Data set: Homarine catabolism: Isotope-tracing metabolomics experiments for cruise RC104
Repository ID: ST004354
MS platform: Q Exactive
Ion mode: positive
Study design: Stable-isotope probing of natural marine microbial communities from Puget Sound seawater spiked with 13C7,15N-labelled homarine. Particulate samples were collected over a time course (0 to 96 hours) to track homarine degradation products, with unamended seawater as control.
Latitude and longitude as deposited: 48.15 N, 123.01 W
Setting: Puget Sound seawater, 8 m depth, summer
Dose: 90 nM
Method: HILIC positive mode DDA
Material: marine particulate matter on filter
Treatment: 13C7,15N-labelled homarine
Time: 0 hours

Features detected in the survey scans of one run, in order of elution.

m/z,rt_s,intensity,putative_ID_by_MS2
568.296,78,1.5e5,
243.183,82,5.0e4,
392.191,86,2.1e5,C17H30NO9+
408.222,88,6.8e4,C18H34NO9+
320.170,89,9.9e5,
364.196,92,9.1e4,
324.238,94,5.3e4,C15H34NO6+
287.149,95,1.1e5,C14H23O6+
326.253,95,5.6e4,
249.133,97,2.3e5,C11H21O6+
350.217,97,1.6e5,
322.186,97,1.1e5,
309.227,97,7.1e4,C15H33O6+
266.160,98,4.8e5,C11H24NO6+
99.044,98,2.6e5,C5H7O2+
220.146,100,9.6e4,
350.181,100,8.0e4,
217.107,100,6.6e4,C10H17O5+
322.149,100,5.3e4,
290.159,100,5.2e4,
380.227,101,9.7e4,
240.144,103,1.9e5,
223.117,103,1.1e5,
229.107,104,5.9e4,
394.207,104,5.6e4,
428.212,104,5.5e4,
99.092,106,2.8e5,
338.180,106,1.8e5,C14H28NO8+
156.138,107,1.4e5,
135.102,109,8.5e4,
354.175,110,5.5e4,C14H28NO9+
284.170,112,1.9e5,C11H26NO7+
198.185,112,1.2e5,C12H24NO+
344.227,112,1.1e5,C14H30O8 [M+NH4]+
267.144,112,9.5e4,
215.175,113,9.3e4,
300.201,116,1.6e5,C12H26O7 [M+NH4]+
296.170,116,5.8e4,
283.175,116,5.2e4,
239.149,122,2.7e5,
256.175,122,1.5e5,
100.076,124,5.5e5,
117.102,126,6.2e4,
302.196,128,8.2e4,
114.091,129,7.7e6,
195.123,129,5.7e6,
212.149,129,1.4e6,
240.180,129,1.5e5,
133.086,129,1.5e5,
177.112,129,1.1e5,
89.060,129,8.6e4,
173.128,129,5.6e4,
453.343,131,1.0e5,C24H45N4O4+
340.259,135,1.4e5,
300.165,135,8.1e4,C11H26NO8+
352.196,137,8.1e4,
356.191,138,6.2e4,C14H30NO9+
200.237,139,7.8e4,
202.180,141,8.4e5,4-Hydroxy-1-(2-hydroxyethyl)-2;2;6;6-tetramethylpiperidine; C11H23NO2 [M+H]+
227.175,141,5.6e5,C12H23N2O2+
130.086,142,1.0e5,
98.097,142,8.7e4,
292.175,142,6.0e4,
382.170,142,5.5e4,
151.096,144,8.1e5,C6H15O4+
168.123,144,6.2e5,
239.139,144,5.7e5,C12H19N2O3+
370.170,144,3.5e5,
284.197,144,3.3e5,
312.165,144,1.6e5,
284.134,144,1.5e5,
298.149,144,8.5e4,
308.206,144,7.4e4,
188.128,144,7.0e4,
358.207,144,6.1e4,
398.202,144,6.1e4,
267.107,144,6.1e4,
244.154,144,5.4e4,
211.144,144,5.3e4,
335.133,144,4.9e4,
217.107,145,1.3e6,
280.175,145,1.1e6,
252.144,145,7.0e5,C10H22NO6+
284.170,145,6.3e5,C11H26NO7+
173.081,145,5.2e5,
235.117,145,4.4e5,
267.144,145,2.4e5,C11H23O7+
206.139,145,1.8e5,Dexpanthenol; C9H19NO4 [M+H]+
257.099,145,1.1e5,
179.081,145,1.1e5,C9H11N2O2+
155.070,145,9.7e4,
249.133,145,8.1e4,C11H21O6+
111.044,145,6.8e4,
314.181,145,6.2e4,
99.044,145,5.8e4,
203.139,145,5.7e4,
372.249,145,5.3e4,
174.112,145,5.2e4,C8H16NO3+
124.041,149,6.8e4,
165.068,153,5.3e4,
96.045,167,3.5e5,
128.954,167,1.4e5,
123.055,173,2.8e5,
97.040,179,7.0e4,
217.107,179,5.9e4,C10H17O5+
163.133,207,1.4e5,
121.040,236,3.5e5,
139.050,236,2.8e5,
150.112,239,4.9e5,
124.039,251,4.7e5,
246.054,264,5.8e4,C8H12N3O4S+
214.064,270,6.1e4,
88.076,273,2.8e5,C4H10NO+
144.138,276,5.5e4,
154.053,283,1.1e5,
115.087,285,5.0e4,
268.104,297,4.5e5,
124.040,297,6.7e4,
136.062,310,2.2e6,C5H6N5+
107.967,321,1.3e5,
163.133,327,1.4e5,
114.066,332,2.9e5,
145.078,345,1.0e5,
215.102,346,5.3e4,
163.133,349,1.4e5,
199.111,350,1.5e5,
154.053,352,4.8e5,
124.041,356,5.7e4,
182.081,362,1.1e5,C9H12NO3+
196.108,363,4.6e5,
64.016,363,9.6e4,
105.043,363,5.1e4,
137.636,363,5.0e4,
138.055,369,3.8e7,
146.075,369,3.3e6,
145.072,369,8.6e5,
145.078,369,4.7e5,
94.066,369,3.3e5,
174.022,369,3.2e5,C6H8NO3S+
144.069,369,1.9e5,
139.052,369,1.5e5,
119.060,369,6.1e4,
144.075,370,1.2e5,
166.064,370,7.4e4,
143.065,370,6.6e4,
137.636,373,4.9e4,
163.133,374,1.6e5,
90.092,379,3.0e5,
61.040,380,1.0e5,
166.064,381,6.9e4,
166.086,394,2.2e5,
120.081,398,1.4e5,
174.136,400,6.4e4,
118.123,401,2.4e5,
95.044,407,5.5e4,
130.159,410,1.7e5,
188.092,411,1.3e5,C8H14NO4+
155.081,414,1.6e5,C7H11N2O2+
225.207,417,5.4e4,C12H25N4+
137.046,420,1.2e6,
182.104,420,1.5e5,
128.953,421,9.8e4,
139.073,423,6.4e4,
99.056,426,4.5e5,
157.083,427,5.5e4,
112.051,430,2.4e5,
162.112,431,6.0e4,
144.102,434,1.4e6,
212.139,436,1.4e5,
120.972,436,5.6e4,
138.055,437,8.2e5,
132.102,439,1.4e6,C6H14NO2+
127.073,440,5.0e6,
128.070,440,9.5e4,
184.064,441,2.5e5,C5H14NO4S+
76.076,443,1.6e6,
285.144,443,9.0e5,C13H21N2O5+
157.097,450,1.1e6,
118.065,452,4.6e5,
160.097,454,1.6e5,
162.112,455,1.2e5,
144.982,456,4.9e5,
152.070,456,2.5e5,
106.087,456,1.5e5,
82.014,456,6.4e4,
62.061,460,2.0e5,
174.112,462,5.5e4,
118.419,465,8.3e4,
179.005,465,7.0e4,
64.016,466,6.8e4,
138.055,468,2.9e6,
144.102,468,2.2e5,
62.061,468,2.1e5,
152.047,468,1.9e5,
95.061,468,8.7e4,
209.052,468,7.5e4,
118.110,468,7.5e4,
156.991,468,7.2e4,
136.062,468,7.1e4,
73.077,468,5.7e4,
